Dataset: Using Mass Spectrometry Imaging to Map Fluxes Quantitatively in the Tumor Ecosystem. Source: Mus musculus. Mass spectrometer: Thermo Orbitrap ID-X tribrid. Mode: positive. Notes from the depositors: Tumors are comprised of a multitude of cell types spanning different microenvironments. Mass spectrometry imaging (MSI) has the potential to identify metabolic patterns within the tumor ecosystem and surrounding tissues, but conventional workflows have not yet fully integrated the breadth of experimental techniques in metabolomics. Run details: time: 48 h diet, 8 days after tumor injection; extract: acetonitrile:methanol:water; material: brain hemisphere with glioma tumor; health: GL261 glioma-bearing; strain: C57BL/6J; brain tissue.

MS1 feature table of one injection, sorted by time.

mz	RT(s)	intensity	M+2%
202.078	16	4.5e3	-
70.065	33	1.3e4	-
202.180	35	1.5e4	-
112.050	35	9.1e3	-
332.331	35	5.3e3	-
80.024	35	5.1e3	-
195.123	35	4.3e3	-
239.139	37	5.7e4	-
81.044	37	5.5e4	-
91.028	37	4.7e4	-
105.045	37	4.1e4	-
122.095	37	3.2e4	-
194.085	37	2.8e4	-
114.066	37	2.8e4	-
550.629	37	2.0e4	-
104.036	37	1.1e4	-
226.180	37	9.0e3	-
268.104	37	8.6e3	-
228.196	37	5.0e3	-
79.041	39	5.0e4	-
80.049	39	2.4e4	-
111.101	46	6.0e4	-
104.037	46	4.7e4	-
726.544	47	5.8e4	-
118.065	47	5.5e4	-
536.165	47	5.0e4	-
576.410	47	4.9e4	-
822.636	49	6.0e4	-
879.573	49	5.8e4	-
471.257	49	5.6e4	-
703.547	49	5.3e4	-
444.332	49	5.2e4	-
621.303	49	5.1e4	-
436.254	51	5.6e4	-
304.175	53	5.8e4	-
135.080	54	6.0e4	-
101.060	54	6.0e4	-
207.159	54	5.9e4	-
740.463	56	5.6e4	-
118.065	56	4.2e4	-
130.159	56	2.5e4	-
530.324	58	3.0e4	-
214.180	58	2.8e4	-
508.376	59	4.4e4	-
454.389	59	4.3e4	-
99.080	59	3.7e4	-
399.358	59	3.0e4	-
550.387	59	2.6e4	-
466.329	61	5.8e4	-
394.295	61	4.9e4	-
371.327	61	4.8e4	-
444.369	61	4.1e4	-
422.326	61	3.3e4	-
813.683	61	1.9e4	-
482.361	63	5.4e4	-
416.337	63	4.7e4	-
114.066	63	4.5e4	-
116.143	63	1.7e4	-
138.091	65	5.8e4	-
104.070	65	4.4e4	-
338.342	65	3.9e4	-
166.086	65	3.5e4	-
550.628	65	2.6e4	-
100.076	65	2.5e4	-
80.049	66	5.0e4	-
171.110	66	4.0e4	-
89.059	66	2.7e4	-
136.062	68	3.3e4	-
189.087	68	3.0e4	-
127.072	68	2.8e4	-
83.060	68	2.3e4	-
112.050	68	1.9e4	-
132.102	68	1.4e4	-
703.547	68	7.7e3	-
530.442	70	3.8e4	-
166.107	70	2.4e4	-
790.559	70	2.1e4	-
88.112	70	1.9e4	-
840.573	70	1.8e4	-
812.545	70	1.8e4	-
86.060	70	1.6e4	-
797.589	70	1.6e4	-
729.562	70	1.3e4	-
213.095	70	9.7e3	-
730.575	70	8.7e3	-
705.581	70	8.6e3	-
133.063	70	8.2e3	-
74.096	70	7.8e3	-
190.396	70	7.1e3	-
127.050	70	7.1e3	-
241.154	70	6.9e3	-
152.057	70	5.8e3	-
102.128	72	4.7e4	-
105.045	72	4.6e4	-
121.966	72	3.5e4	-
838.562	72	2.2e4	-
234.077	72	1.9e4	-
813.658	72	1.6e4	-
119.060	72	1.3e4	-
134.081	72	1.2e4	-
253.154	72	1.1e4	-
735.552	72	1.0e4	-
678.507	72	9.7e3	-
663.575	72	7.9e3	-
773.625	72	7.3e3	-
72.081	72	6.4e3	-
139.112	72	6.3e3	-
130.159	74	2.4e4	-
780.590	74	1.6e4	-
432.280	74	8.3e3	-
112.051	76	1.7e4	-
124.052	76	1.6e4	-
113.060	76	1.6e4	-
218.139	76	1.1e4	-
884.544	76	6.2e3	-
811.667	76	6.2e3	-
119.060	77	2.2e4	-
96.044	77	2.2e4	-
304.300	77	7.1e3	-
153.066	79	2.0e4	-
158.154	79	1.3e4	-
168.123	79	1.3e4	-
93.045	79	9.5e3	-
152.082	79	5.0e3	-
159.113	79	5.0e3	-
203.085	81	1.7e4	-
88.112	81	1.6e4	-
96.044	81	1.6e4	-
716.523	81	4.7e3	-
133.063	83	1.1e4	-
403.232	83	6.1e3	-
113.107	83	5.4e3	-
105.045	85	5.2e4	-
90.021	85	7.1e3	-
87.400	85	7.1e3	-
742.538	85	5.1e3	-
97.065	85	5.0e3	-
83.060	87	1.5e4	-
322.274	87	1.0e4	-
194.147	87	5.9e3	-
113.071	87	4.5e3	-
652.411	87	3.5e3	-
99.044	87	2.8e3	-
127.073	89	1.8e4	-
106.052	89	1.6e4	-
118.086	89	1.1e4	-
74.060	89	3.5e3	-
115.087	89	3.2e3	-
122.095	91	5.5e4	-
130.159	91	2.5e4	-
96.044	91	1.1e4	-
778.574	91	1.1e4	-
100.076	91	9.1e3	-
365.207	91	5.8e3	-
151.061	91	5.5e3	-
192.138	91	4.7e3	-
817.651	91	4.1e3	-
151.086	93	3.0e3	-
146.980	95	3.0e4	-
74.096	95	1.0e4	-
90.021	95	8.3e3	-
332.186	95	5.6e3	-
170.117	95	4.4e3	-
795.566	95	2.7e3	-
130.159	96	3.5e4	-
88.112	96	1.6e4	-
90.091	96	1.5e4	-
152.100	96	1.0e4	-
118.065	96	1.0e4	-
488.358	96	8.8e3	-
75.010	96	5.5e3	-
380.337	96	5.0e3	-
512.415	96	4.6e3	-
81.289	96	3.8e3	-
97.076	96	3.5e3	-
115.075	96	2.9e3	-
103.955	96	2.8e3	-
91.028	98	3.4e4	-
428.373	98	2.1e4	-
108.081	98	1.9e4	-
121.086	98	1.1e4	-
151.061	98	1.0e4	-
156.057	98	6.2e3	-
652.570	98	6.0e3	-
123.964	98	5.7e3	-
115.069	98	3.4e3	-
79.029	98	2.5e3	-
116.143	100	1.8e4	-
133.063	100	1.5e4	-
74.096	100	1.0e4	-
759.637	100	8.2e3	-
131.118	100	7.0e3	-
467.332	100	5.6e3	-
180.102	100	4.7e3	-
510.392	100	4.6e3	-
126.055	100	4.3e3	-
124.075	100	4.2e3	-
274.274	100	4.1e3	-
198.149	100	3.9e3	-
568.340	102	1.7e4	-
222.149	102	7.1e3	-
109.076	102	5.0e3	-
94.065	102	4.5e3	-
424.342	104	1.7e4	-
691.598	104	1.2e4	-
206.154	104	1.0e4	-
158.154	104	9.0e3	-
107.060	104	7.4e3	-
315.134	104	6.4e3	-
550.387	104	5.7e3	-
111.092	104	3.8e3	-
526.313	104	3.0e3	-
138.091	106	5.1e4	-
526.293	106	4.6e4	-
544.340	106	3.0e4	-
466.329	106	2.4e4	-
152.071	106	2.2e4	-
651.567	106	1.5e4	-
763.603	106	1.5e4	-
150.091	106	1.2e4	-
121.966	106	1.2e4	-
96.044	106	1.2e4	-
171.149	106	8.1e3	-
681.578	106	7.0e3	-
583.324	106	6.6e3	-
371.327	106	5.9e3	-
290.269	106	5.7e3	-
113.107	106	5.7e3	-
125.107	106	3.9e3	-
70.065	106	3.3e3	-
480.309	108	5.7e4	-
665.583	108	5.1e4	-
502.293	108	4.1e4	-
398.327	108	3.9e4	-
438.298	108	3.8e4	-
146.980	108	3.5e4	-
100.076	108	3.5e4	-
520.340	108	3.4e4	-
227.175	108	3.1e4	-
298.274	108	2.5e4	-
280.263	108	2.4e4	-
464.314	108	2.1e4	-
106.053	108	1.6e4	-
127.073	108	1.4e4	-
518.322	108	1.3e4	-
421.342	108	9.2e3	-
199.180	108	8.0e3	-
400.244	108	7.3e3	-
121.089	108	7.1e3	-
546.355	108	6.5e3	-
536.165	108	6.0e3	-
332.185	108	5.0e3	-
601.335	108	4.5e3	-
383.217	108	3.9e3	-
193.133	108	3.7e3	-
101.060	108	3.3e3	-
172.097	108	3.1e3	-
344.280	110	5.7e4	-
239.139	110	5.0e4	-
296.135	110	5.0e4	-
206.139	110	4.7e4	-
370.295	110	4.4e4	-
468.309	110	4.2e4	-
494.324	110	4.0e4	73
430.348	110	3.7e4	-
212.092	110	3.7e4	-
416.337	110	3.5e4	-
482.360	110	3.2e4	-
393.329	110	2.5e4	-
444.368	110	2.5e4	-
120.081	110	1.5e4	-
414.321	110	1.5e4	-
508.376	110	1.4e4	-
166.086	110	1.2e4	-
734.548	110	9.7e3	-
692.602	110	8.2e3	-
468.345	110	7.9e3	-
306.181	110	5.7e3	-
313.176	110	4.8e3	-
110.060	110	4.5e3	-
145.985	110	4.2e3	-
139.123	110	4.0e3	-
153.064	112	4.6e4	-
93.045	112	4.2e4	-
583.256	112	3.9e4	-
173.478	112	3.9e4	-
302.305	112	3.5e4	-
171.113	112	3.4e4	-
154.048	112	2.8e4	-
202.180	112	2.8e4	-
301.118	112	2.4e4	-
81.053	112	1.8e4	-
170.118	112	1.6e4	-
360.274	112	1.6e4	-
118.086	112	1.5e4	-
119.060	112	1.4e4	-
116.071	112	1.4e4	-
242.284	112	1.3e4	-
86.096	112	1.0e4	-
83.060	112	9.4e3	-
110.071	112	9.0e3	-
112.076	112	8.4e3	-
120.065	112	6.9e3	-
133.060	112	6.7e3	-
127.087	112	6.7e3	-
80.024	112	6.6e3	-
219.079	112	5.9e3	-
183.101	112	5.6e3	-
107.060	112	5.5e3	-
449.337	112	4.6e3	-
550.629	113	3.0e4	-
282.119	113	1.8e4	-
332.243	113	1.4e4	-
88.076	113	5.9e3	-
136.022	113	5.3e3	-
382.272	115	6.6e3	-
221.117	115	5.7e3	-
77.013	115	3.0e3	-
79.041	117	4.3e4	-
194.085	117	2.6e4	-
90.055	117	1.8e4	-
158.154	117	1.1e4	-
92.032	117	7.5e3	-
163.133	117	3.5e3	-
174.076	117	3.4e3	-
98.060	117	2.8e3	-
835.286	117	2.6e3	-
813.548	117	2.6e3	-
757.557	117	2.2e3	-
212.092	119	4.4e4	-
184.097	119	3.2e4	-
242.100	119	3.0e4	-
132.056	119	1.3e4	-
145.134	119	1.2e4	-
142.086	119	1.1e4	-
93.045	119	1.1e4	-
151.061	119	1.0e4	-
324.092	119	9.8e3	-
121.966	119	9.0e3	-
318.136	119	8.6e3	-
123.080	119	8.3e3	-
103.075	119	8.1e3	-
116.037	119	7.8e3	-
838.561	119	7.6e3	-
202.104	119	7.1e3	-
108.068	119	6.9e3	-
790.558	119	5.6e3	-
258.170	119	5.0e3	-
279.134	119	4.8e3	-
680.480	119	4.2e3	-
246.114	119	4.1e3	-
416.214	119	4.0e3	-
152.107	119	3.9e3	-
151.087	119	3.1e3	-
126.091	119	2.8e3	-
813.659	119	2.6e3	-
165.112	119	2.5e3	-
174.128	119	2.4e3	-
235.913	119	2.4e3	-
84.621	119	2.4e3	-
104.037	121	4.5e4	-
659.484	121	8.3e3	-
615.458	121	6.4e3	-
86.096	121	5.9e3	-
728.558	121	5.1e3	-
210.133	121	3.8e3	-
159.113	121	2.9e3	-
171.113	123	5.5e4	-
246.165	123	3.7e4	-
88.112	123	1.5e4	-
90.091	123	1.0e4	-
118.065	123	7.5e3	-
74.096	123	6.8e3	-
113.107	123	5.7e3	-
740.179	123	4.3e3	-
663.454	123	3.9e3	-
79.029	123	3.5e3	-
652.571	123	3.2e3	-
427.369	123	3.1e3	-
812.655	123	2.7e3	-
779.577	123	2.5e3	-
127.073	124	3.5e4	-
304.212	124	2.3e4	-
171.076	124	2.0e4	-
338.342	124	1.4e4	-
133.063	124	1.3e4	-
86.060	124	1.2e4	-
137.046	124	1.1e4	-
302.196	124	1.0e4	-
90.021	124	6.9e3	-
151.096	124	6.9e3	-
91.054	124	5.8e3	-
111.055	124	5.6e3	-
107.060	124	5.6e3	-
129.102	124	4.4e3	-
149.023	124	3.5e3	-
318.300	124	3.3e3	-
103.039	124	3.1e3	-
103.955	124	3.0e3	-
119.070	124	2.7e3	-
